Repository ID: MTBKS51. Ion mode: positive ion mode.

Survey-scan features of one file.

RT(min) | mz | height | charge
15.53 | 515.407 | 5.7e1 | -
15.53 | 619.413 | 5.1e1 | -
15.53 | 716.514 | 5.1e1 | -
15.53 | 710.608 | 4.2e1 | -
15.53 | 658.491 | 1.1e2 | -
15.53 | 596.584 | 8.8e1 | -
15.53 | 702.508 | 8.7e1 | -
15.53 | 541.530 | 6.6e1 | -
15.53 | 475.387 | 5.5e1 | -
15.53 | 655.551 | 5.4e1 | -
15.54 | 618.567 | 1.4e2 | -
15.54 | 602.540 | 1.2e2 | -
15.54 | 616.548 | 1.1e2 | -
15.54 | 634.599 | 1.0e2 | -
15.54 | 479.414 | 8.2e1 | -
15.54 | 357.251 | 7.0e1 | -
15.54 | 635.592 | 6.1e1 | -
15.54 | 700.519 | 5.9e1 | -
15.54 | 637.611 | 5.7e1 | -
15.54 | 409.340 | 5.5e1 | -
15.54 | 618.403 | 4.3e1 | -
15.55 | 587.503 | 9.6e1 | -
15.55 | 479.422 | 7.8e1 | -
15.55 | 619.561 | 6.1e1 | -
15.55 | 426.391 | 6.1e1 | -
15.55 | 647.581 | 5.5e1 | -
15.55 | 514.410 | 5.0e1 | -
15.55 | 555.550 | 4.8e1 | -
15.55 | 669.568 | 4.2e1 | -
15.56 | 544.463 | 1.4e2 | -
15.56 | 539.509 | 1.2e2 | -
15.56 | 568.557 | 1.0e2 | -
15.56 | 394.329 | 5.8e1 | -
15.56 | 672.494 | 5.7e1 | -
15.56 | 597.591 | 5.0e1 | -
15.56 | 610.493 | 4.9e1 | -
15.56 | 556.556 | 4.3e1 | -
15.57 | 487.361 | 7.3e1 | -
15.57 | 467.414 | 7.1e1 | -
15.57 | 616.427 | 6.6e1 | -
